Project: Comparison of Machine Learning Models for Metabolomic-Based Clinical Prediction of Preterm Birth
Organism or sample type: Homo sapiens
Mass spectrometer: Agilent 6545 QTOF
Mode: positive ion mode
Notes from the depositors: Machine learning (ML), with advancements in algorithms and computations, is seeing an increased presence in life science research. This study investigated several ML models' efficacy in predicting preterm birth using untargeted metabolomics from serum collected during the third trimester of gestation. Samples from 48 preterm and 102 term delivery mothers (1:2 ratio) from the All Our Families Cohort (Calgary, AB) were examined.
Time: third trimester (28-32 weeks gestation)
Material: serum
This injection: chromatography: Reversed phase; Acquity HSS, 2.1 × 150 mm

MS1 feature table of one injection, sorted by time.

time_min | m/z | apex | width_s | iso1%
3.02 | 231.083 | 2.1e3 | 4 | -
3.02 | 437.311 | 1.5e3 | 4 | 21
3.02 | 242.100 | 5.5e2 | 8 | -
3.02 | 178.122 | 5.4e2 | 22 | -
3.03 | 207.023 | 7.0e2 | 4 | -
3.04 | 195.063 | 1.1e3 | 6 | -
3.04 | 249.159 | 8.1e2 | 6 | -
3.04 | 249.063 | 6.5e2 | 4 | -
3.04 | 163.034 | 5.0e2 | 11 | -
3.04 | 101.007 | 4.7e2 | 4 | -
3.04 | 147.030 | 1.6e3 | 49 | -
3.04 | 121.520 | 7.0e2 | 5 | -
3.04 | 214.143 | 4.6e2 | 3 | -
3.05 | 226.104 | 2.8e3 | 4 | -
3.05 | 203.088 | 9.8e2 | 6 | -
3.05 | 218.138 | 7.7e2 | 3 | -
3.05 | 231.120 | 4.7e2 | 3 | -
3.07 | 61.007 | 1.1e3 | 52 | -
3.07 | 167.067 | 1.8e3 | 5 | -
3.07 | 268.115 | 1.8e3 | 5 | -
3.07 | 238.107 | 1.7e3 | 4 | -
3.07 | 257.148 | 5.1e2 | 3 | -
3.07 | 254.099 | 4.7e2 | 5 | -
3.08 | 192.063 | 5.7e2 | 5 | -
3.08 | 170.081 | 9.0e2 | 5 | -
3.09 | 171.099 | 2.9e3 | 3 | -
3.09 | 181.072 | 1.9e3 | 3 | -
3.09 | 183.073 | 1.7e3 | 3 | -
3.09 | 257.098 | 1.7e3 | 9 | -
3.09 | 170.118 | 1.4e3 | 4 | -
3.09 | 247.128 | 4.9e2 | 3 | -
3.09 | 227.052 | 8.1e2 | 4 | -
3.10 | 185.078 | 2.0e3 | 5 | -
3.11 | 229.069 | 3.1e3 | 6 | -
3.11 | 239.088 | 1.1e3 | 4 | -
3.11 | 194.117 | 4.8e2 | 17 | -
3.11 | 201.073 | 2.1e3 | 6 | -
3.11 | 144.102 | 7.1e2 | 4 | -
3.11 | 279.131 | 7.0e2 | 12 | -
3.12 | 184.094 | 6.6e2 | 8 | -
3.12 | 225.110 | 4.7e2 | 6 | -
3.13 | 169.097 | 2.0e3 | 4 | -
3.13 | 165.052 | 5.9e2 | 6 | -
3.13 | 142.086 | 4.7e2 | 4 | -
3.14 | 201.109 | 9.1e2 | 4 | -
3.15 | 251.055 | 1.0e3 | 3 | -
3.15 | 182.078 | 1.0e3 | 9 | -
3.15 | 87.028 | 9.6e2 | 5 | -
3.15 | 124.076 | 5.1e2 | 4 | -
3.16 | 172.133 | 9.4e2 | 4 | -
3.16 | 107.541 | 9.2e2 | 5 | -
3.16 | 253.153 | 7.6e2 | 5 | -
3.16 | 224.089 | 7.1e2 | 8 | -
3.16 | 200.128 | 5.1e2 | 3 | -
3.16 | 224.127 | 9.5e2 | 4 | -
3.16 | 133.051 | 6.8e2 | 6 | -
3.16 | 144.081 | 5.6e2 | 6 | -
3.16 | 212.091 | 4.7e2 | 13 | -
3.17 | 183.063 | 2.3e3 | 7 | -
3.18 | 164.920 | 4.6e2 | 13 | -
3.19 | 300.133 | 1.1e3 | 3 | -
3.19 | 173.080 | 8.8e2 | 7 | -
3.19 | 227.138 | 1.7e3 | 4 | -
3.20 | 195.110 | 2.5e3 | 3 | 14
3.20 | 242.100 | 8.2e2 | 6 | -
3.20 | 168.100 | 7.2e2 | 5 | -
3.20 | 108.044 | 5.3e2 | 3 | -
3.21 | 81.520 | 1.2e3 | 51 | -
3.21 | 193.083 | 7.0e2 | 4 | -
3.21 | 126.055 | 5.3e2 | 3 | -
3.21 | 185.128 | 2.3e3 | 3 | -
3.21 | 84.959 | 2.1e3 | 181 | -
3.21 | 208.094 | 1.5e3 | 10 | -
3.21 | 287.109 | 9.6e2 | 5 | -
3.22 | 146.117 | 1.5e3 | 3 | -
3.22 | 231.083 | 1.3e3 | 6 | -
3.22 | 100.112 | 5.8e2 | 5 | -
3.23 | 211.093 | 2.8e3 | 14 | -
3.23 | 247.127 | 1.6e3 | 3 | -
3.23 | 221.090 | 7.5e2 | 6 | -
3.24 | 209.126 | 1.3e3 | 3 | -
3.25 | 334.172 | 7.5e2 | 4 | -
3.25 | 165.052 | 5.3e2 | 6 | -
3.25 | 214.143 | 1.5e3 | 3 | -
3.25 | 143.070 | 9.0e2 | 4 | -
3.26 | 319.161 | 2.7e3 | 17 | 17
3.26 | 229.104 | 2.3e3 | 14 | -
3.26 | 261.121 | 2.0e3 | 13 | -
3.26 | 337.172 | 5.5e2 | 8 | -
3.26 | 273.130 | 6.3e2 | 7 | -
3.26 | 113.060 | 5.0e2 | 3 | -
3.26 | 290.147 | 4.9e2 | 4 | -
3.26 | 237.081 | 4.6e2 | 2 | -
3.27 | 491.655 | 2.8e3 | 3 | 14
3.27 | 323.156 | 2.6e3 | 5 | 15
3.27 | 472.681 | 1.8e3 | 3 | 40
3.27 | 966.338 | 1.4e3 | 3 | 33
3.27 | 944.356 | 1.4e3 | 3 | 35
3.27 | 257.098 | 1.2e3 | 23 | -
3.27 | 335.157 | 8.7e2 | 4 | -
3.28 | 201.073 | 2.1e3 | 6 | -
3.28 | 165.112 | 2.1e3 | 3 | -
3.28 | 276.143 | 1.2e3 | 4 | -
3.28 | 283.164 | 1.1e3 | 10 | -
3.28 | 169.016 | 9.5e2 | 4 | -
3.28 | 102.033 | 7.8e2 | 3 | -
3.28 | 244.128 | 9.6e2 | 4 | -
3.28 | 303.140 | 9.5e2 | 7 | -
3.28 | 249.064 | 9.4e2 | 4 | -
3.28 | 105.525 | 6.1e2 | 5 | -
3.29 | 175.034 | 1.4e3 | 5 | -
3.29 | 492.156 | 1.1e3 | 4 | 36
3.29 | 153.052 | 8.5e2 | 5 | -
3.29 | 131.036 | 4.8e2 | 4 | -
3.29 | 164.068 | 6.7e2 | 8 | -
3.30 | 189.075 | 8.3e2 | 3 | -
3.30 | 256.115 | 5.6e2 | 4 | -
3.30 | 255.083 | 5.6e2 | 11 | -
3.31 | 258.169 | 1.5e3 | 3 | -
3.31 | 238.104 | 8.2e2 | 4 | -
3.31 | 276.180 | 7.6e2 | 3 | -
3.32 | 250.104 | 8.9e2 | 5 | -
3.32 | 191.092 | 7.6e2 | 4 | -
3.34 | 197.127 | 5.5e2 | 2 | -
3.34 | 199.058 | 2.1e3 | 4 | -
3.34 | 195.074 | 1.9e3 | 3 | -
3.34 | 195.112 | 1.2e3 | 3 | -
3.34 | 280.128 | 6.4e2 | 3 | -
3.36 | 277.115 | 9.0e2 | 7 | -
3.36 | 110.008 | 5.5e2 | 141 | -
3.36 | 337.172 | 4.7e2 | 3 | -
3.36 | 127.074 | 3.2e3 | 4 | -
3.36 | 145.086 | 8.5e2 | 3 | -
3.36 | 254.099 | 5.5e2 | 3 | -
3.36 | 109.064 | 4.8e2 | 4 | -
3.37 | 182.079 | 1.1e3 | 4 | -
3.37 | 167.997 | 8.4e2 | 3 | -
3.37 | 485.357 | 7.4e2 | 4 | -
3.37 | 139.073 | 5.1e2 | 3 | -
3.37 | 103.528 | 4.6e2 | 2 | -
3.37 | 243.183 | 3.1e3 | 4 | -
3.37 | 432.209 | 2.7e3 | 4 | 19
3.37 | 247.048 | 1.6e3 | 3 | -
3.37 | 367.148 | 1.6e3 | 6 | -
3.37 | 245.099 | 1.0e3 | 4 | -
3.37 | 351.151 | 9.4e2 | 7 | -
3.37 | 191.029 | 6.4e2 | 3 | -
3.37 | 289.125 | 5.1e2 | 6 | -
3.37 | 89.530 | 4.9e2 | 4 | -
3.38 | 241.068 | 2.6e3 | 4 | 21
3.38 | 225.109 | 1.6e3 | 8 | -
3.38 | 202.107 | 9.2e2 | 3 | -
3.38 | 294.145 | 6.2e2 | 7 | -
3.38 | 418.193 | 5.9e2 | 4 | -
3.38 | 396.211 | 5.4e2 | 4 | -
3.39 | 445.240 | 2.0e3 | 3 | -
3.39 | 367.182 | 1.3e3 | 4 | -
3.39 | 334.172 | 1.3e3 | 3 | -
3.39 | 425.187 | 7.9e2 | 2 | -
3.39 | 163.034 | 1.3e3 | 4 | -
3.39 | 260.149 | 1.2e3 | 5 | -
3.39 | 184.096 | 1.2e3 | 3 | -
3.39 | 243.684 | 9.5e2 | 3 | -
3.39 | 437.310 | 7.8e2 | 3 | -
3.39 | 120.531 | 4.7e2 | 3 | -
3.40 | 321.141 | 2.0e3 | 3 | -
3.40 | 395.177 | 7.1e2 | 3 | -
3.40 | 316.162 | 6.5e2 | 4 | -
3.40 | 193.084 | 4.5e2 | 3 | -
3.40 | 223.108 | 3.2e3 | 3 | -
3.40 | 249.156 | 1.6e3 | 3 | -
3.40 | 120.080 | 9.7e2 | 4 | -
3.40 | 299.159 | 8.9e2 | 3 | -
3.40 | 189.123 | 5.1e2 | 3 | -
3.41 | 178.083 | 1.6e3 | 12 | -
3.41 | 239.148 | 2.1e3 | 3 | -
3.41 | 323.100 | 7.9e2 | 3 | -
3.41 | 256.174 | 6.3e2 | 3 | -
3.41 | 202.085 | 5.6e2 | 3 | -
3.42 | 139.051 | 1.4e3 | 2 | -
3.42 | 233.090 | 1.0e3 | 3 | -
3.42 | 202.180 | 5.8e2 | 2 | -
3.42 | 201.109 | 1.1e3 | 6 | -
3.42 | 247.126 | 8.5e2 | 3 | -
3.43 | 89.060 | 7.4e2 | 4 | -
3.43 | 223.143 | 5.7e2 | 3 | -
3.44 | 219.053 | 2.6e3 | 3 | -
3.44 | 87.028 | 1.3e3 | 3 | -
3.44 | 73.065 | 1.0e3 | 3 | -
3.44 | 107.541 | 8.3e2 | 4 | -
3.44 | 133.051 | 7.4e2 | 3 | -
3.44 | 154.076 | 4.6e2 | 2 | -
3.44 | 166.084 | 2.5e3 | 5 | -
3.44 | 111.044 | 1.2e3 | 3 | -
3.44 | 144.101 | 9.8e2 | 5 | -
3.44 | 173.018 | 9.8e2 | 4 | -
3.44 | 145.017 | 7.5e2 | 3 | -
3.44 | 569.291 | 7.1e2 | 4 | -
3.44 | 200.092 | 5.4e2 | 5 | -
3.45 | 181.072 | 1.4e3 | 3 | -
3.45 | 167.002 | 1.2e3 | 3 | -
3.45 | 258.134 | 5.5e2 | 3 | -
3.45 | 115.075 | 4.7e2 | 8 | -
3.45 | 104.517 | 4.7e2 | 3 | -
3.46 | 117.102 | 1.6e3 | 4 | -
3.46 | 200.128 | 9.9e2 | 3 | -
3.46 | 346.173 | 5.8e2 | 5 | -
3.46 | 221.170 | 5.7e2 | 4 | -
3.46 | 180.063 | 4.8e2 | 9 | -
3.47 | 275.109 | 3.0e3 | 3 | -
3.47 | 478.250 | 3.0e3 | 3 | 20
3.47 | 249.061 | 1.4e3 | 4 | -
3.47 | 160.076 | 1.0e3 | 3 | -
3.47 | 142.064 | 9.6e2 | 4 | -
3.47 | 117.057 | 8.1e2 | 3 | -
3.47 | 195.063 | 7.1e2 | 5 | -
3.47 | 115.054 | 6.7e2 | 3 | -
3.47 | 91.054 | 6.3e2 | 4 | -
3.47 | 335.089 | 6.2e2 | 4 | -
3.47 | 379.182 | 5.3e2 | 3 | -
3.47 | 635.324 | 4.9e2 | 3 | -
3.47 | 531.277 | 4.8e2 | 3 | -
3.47 | 394.232 | 2.9e3 | 11 | 21
3.47 | 130.065 | 1.8e3 | 4 | -
3.47 | 409.186 | 1.5e3 | 2 | -
3.47 | 143.072 | 1.5e3 | 3 | -
3.47 | 302.146 | 1.1e3 | 3 | -
3.47 | 289.048 | 7.5e2 | 3 | -
3.47 | 548.378 | 6.7e2 | 9 | -
3.47 | 122.025 | 5.2e2 | 3 | -
3.47 | 306.038 | 5.1e2 | 5 | -
3.47 | 462.219 | 4.7e2 | 9 | -
3.47 | 142.539 | 4.5e2 | 4 | -
3.48 | 617.314 | 1.2e3 | 3 | 37
3.48 | 304.162 | 4.5e2 | 2 | -
3.48 | 431.225 | 2.9e3 | 2 | -
3.49 | 515.282 | 1.3e3 | 3 | 35
3.49 | 206.079 | 5.5e2 | 4 | -
3.50 | 301.125 | 1.6e3 | 4 | -
3.50 | 238.107 | 7.7e2 | 4 | -
3.50 | 464.235 | 6.3e2 | 8 | -
3.51 | 196.094 | 6.4e2 | 5 | -
3.51 | 200.089 | 1.2e3 | 3 | -
3.51 | 114.091 | 7.9e2 | 5 | -
3.51 | 321.149 | 4.8e2 | 7 | -
3.52 | 269.098 | 1.6e3 | 4 | -
3.52 | 172.052 | 1.1e3 | 3 | -
3.52 | 197.128 | 6.5e2 | 6 | -
3.53 | 185.115 | 4.8e2 | 4 | -
3.53 | 236.128 | 2.5e3 | 3 | 19
3.53 | 173.107 | 8.2e2 | 3 | -
3.53 | 177.051 | 6.1e2 | 5 | -
3.53 | 113.023 | 5.1e2 | 4 | -
3.54 | 233.063 | 1.1e3 | 3 | -
3.54 | 237.159 | 8.5e2 | 3 | -
3.54 | 189.123 | 7.8e2 | 3 | -
3.54 | 168.063 | 7.5e2 | 5 | -
3.54 | 259.114 | 5.8e2 | 8 | -
3.54 | 209.137 | 5.3e2 | 2 | -
3.55 | 213.073 | 9.5e2 | 5 | -
3.55 | 167.031 | 5.5e2 | 4 | -
3.55 | 102.091 | 7.7e2 | 3 | -
3.55 | 115.075 | 6.6e2 | 5 | -
3.55 | 189.013 | 6.2e2 | 5 | -
3.55 | 253.154 | 5.1e2 | 3 | -
3.56 | 224.591 | 5.7e2 | 6 | -
3.56 | 271.114 | 1.5e3 | 9 | -
3.56 | 167.067 | 8.5e2 | 4 | -
3.56 | 320.165 | 5.4e2 | 8 | -
3.57 | 404.214 | 3.2e3 | 6 | 17
3.57 | 506.245 | 2.4e3 | 3 | 29
3.57 | 337.172 | 1.2e3 | 4 | -
3.57 | 433.212 | 7.3e2 | 5 | -
3.57 | 291.132 | 6.6e2 | 5 | -
3.57 | 388.182 | 4.9e2 | 6 | -
3.58 | 96.520 | 1.0e3 | 4 | -
3.58 | 171.062 | 6.8e2 | 4 | -
3.58 | 319.161 | 3.2e3 | 8 | -
3.58 | 153.052 | 3.2e3 | 3 | -
3.58 | 113.060 | 2.7e3 | 3 | -
3.58 | 289.124 | 2.1e3 | 4 | -
3.58 | 261.122 | 2.0e3 | 3 | -
3.58 | 305.096 | 1.7e3 | 2 | -
3.58 | 150.043 | 1.4e3 | 2 | -
3.58 | 261.064 | 1.3e3 | 4 | -
3.58 | 327.077 | 1.2e3 | 2 | -
3.58 | 210.044 | 1.1e3 | 3 | -
3.58 | 226.015 | 9.6e2 | 3 | -
3.58 | 299.079 | 5.8e2 | 2 | -
3.58 | 195.149 | 5.1e2 | 2 | -
3.58 | 85.012 | 4.6e2 | 2 | -
3.58 | 215.023 | 4.5e2 | 4 | -
3.59 | 543.283 | 2.0e3 | 5 | 23
3.59 | 131.036 | 1.6e3 | 4 | -
3.59 | 56.049 | 7.1e2 | 3 | -
3.59 | 193.046 | 5.9e2 | 9 | -
3.59 | 95.049 | 5.7e2 | 2 | -
3.59 | 148.112 | 5.0e2 | 4 | -
3.60 | 209.078 | 3.1e3 | 6 | -
3.60 | 151.032 | 2.9e3 | 4 | -
3.60 | 126.091 | 2.8e3 | 4 | -
3.60 | 209.128 | 2.3e3 | 3 | -
3.60 | 545.292 | 2.2e3 | 6 | 24
3.60 | 103.590 | 1.2e3 | 4 | -
3.60 | 97.991 | 4.9e2 | 4 | -
3.60 | 446.225 | 4.8e2 | 6 | -
3.60 | 298.124 | 4.7e2 | 4 | -
3.60 | 418.225 | 2.1e3 | 11 | 23
3.60 | 401.215 | 4.7e2 | 3 | -
3.60 | 165.138 | 4.5e2 | 3 | -
3.61 | 410.227 | 1.7e3 | 6 | 25
3.61 | 303.140 | 1.1e3 | 5 | -
3.61 | 221.078 | 2.1e3 | 9 | -
3.61 | 200.128 | 7.2e2 | 4 | -
3.61 | 345.150 | 5.0e2 | 7 | -
3.62 | 158.118 | 1.6e3 | 3 | -
3.62 | 182.081 | 1.5e3 | 5 | -
3.62 | 132.101 | 9.1e2 | 5 | -
3.62 | 271.165 | 9.0e2 | 3 | -
3.62 | 263.079 | 6.9e2 | 4 | -
3.62 | 159.064 | 6.4e2 | 4 | -
3.62 | 154.084 | 1.2e3 | 4 | -
3.62 | 208.094 | 9.9e2 | 4 | -
3.63 | 275.136 | 9.9e2 | 9 | -
3.63 | 168.100 | 9.0e2 | 4 | -
3.63 | 374.203 | 6.4e2 | 3 | -
3.63 | 194.079 | 6.0e2 | 8 | -
3.64 | 478.250 | 2.4e3 | 5 | 25
3.64 | 515.282 | 4.8e2 | 3 | -
3.65 | 189.123 | 1.6e3 | 3 | -
3.65 | 437.224 | 6.6e2 | 3 | -
3.67 | 245.099 | 3.0e3 | 3 | 10
3.67 | 379.192 | 2.5e3 | 3 | 13
3.68 | 117.549 | 2.3e3 | 3 | -
3.68 | 171.099 | 1.2e3 | 3 | -
3.68 | 257.164 | 1.2e3 | 5 | 25
3.68 | 76.523 | 9.4e2 | 3 | -
3.68 | 96.080 | 7.7e2 | 3 | -
3.68 | 125.535 | 7.4e2 | 4 | -
3.68 | 153.578 | 7.2e2 | 3 | -
3.68 | 208.133 | 6.9e2 | 4 | -
3.68 | 124.007 | 6.2e2 | 3 | -
3.68 | 106.041 | 5.8e2 | 4 | -
3.68 | 122.546 | 5.3e2 | 6 | -
3.68 | 182.095 | 1.5e3 | 4 | -
3.68 | 133.064 | 6.3e2 | 3 | -
3.68 | 97.537 | 5.8e2 | 3 | -
3.68 | 311.126 | 5.6e2 | 2 | -
3.69 | 234.109 | 1.1e3 | 4 | -
3.69 | 158.096 | 1.0e3 | 5 | -
3.69 | 90.976 | 5.4e2 | 31 | -
3.70 | 255.170 | 2.9e3 | 3 | 16
3.70 | 172.097 | 6.5e2 | 3 | -
3.70 | 107.966 | 5.8e2 | 74 | -
3.70 | 531.312 | 5.8e2 | 2 | -
3.71 | 184.097 | 8.7e2 | 3 | -
3.71 | 287.160 | 2.8e3 | 5 | 34
3.71 | 223.141 | 1.4e3 | 3 | -
3.71 | 344.157 | 1.1e3 | 3 | -
3.72 | 161.064 | 7.3e2 | 2 | -
3.72 | 255.087 | 5.7e2 | 5 | -
3.72 | 195.099 | 2.2e3 | 7 | -
3.72 | 213.109 | 2.0e3 | 5 | -
3.72 | 217.098 | 1.7e3 | 4 | -
3.72 | 413.214 | 1.5e3 | 7 | -
3.72 | 238.105 | 9.0e2 | 5 | -
3.72 | 283.174 | 7.1e2 | 4 | -
3.72 | 300.200 | 5.9e2 | 3 | -
3.72 | 281.110 | 4.8e2 | 5 | -
3.73 | 259.114 | 1.9e3 | 3 | -
3.73 | 102.032 | 9.3e2 | 3 | -
3.73 | 209.137 | 8.5e2 | 3 | -
3.73 | 177.051 | 7.2e2 | 11 | -
3.73 | 225.043 | 2.2e3 | 4 | -
3.73 | 271.114 | 1.9e3 | 11 | -
3.73 | 543.277 | 1.5e3 | 8 | 31
3.73 | 81.017 | 1.3e3 | 3 | -
3.73 | 110.535 | 7.4e2 | 4 | -
3.73 | 136.046 | 7.2e2 | 3 | -
3.73 | 130.030 | 6.7e2 | 3 | -
3.74 | 131.049 | 1.6e3 | 4 | -
3.74 | 249.070 | 1.6e3 | 6 | -
3.74 | 122.046 | 1.5e3 | 3 | -
3.74 | 394.232 | 1.1e3 | 7 | -
3.74 | 243.054 | 1.1e3 | 3 | -
3.74 | 127.041 | 4.6e2 | 3 | -
3.74 | 207.063 | 2.0e3 | 5 | -
3.74 | 169.086 | 2.0e3 | 3 | -
3.74 | 163.073 | 2.0e3 | 4 | -
3.74 | 187.096 | 1.2e3 | 6 | -
3.74 | 151.076 | 1.2e3 | 3 | -
3.74 | 335.157 | 9.2e2 | 3 | -
3.74 | 291.131 | 6.8e2 | 3 | -
3.74 | 142.543 | 6.8e2 | 6 | -
3.74 | 335.100 | 5.8e2 | 4 | -
3.74 | 113.025 | 5.6e2 | 9 | -
3.74 | 271.052 | 5.2e2 | 6 | -
3.74 | 114.055 | 5.1e2 | 2 | -
3.74 | 159.049 | 4.8e2 | 6 | -
3.75 | 589.319 | 2.5e3 | 11 | -
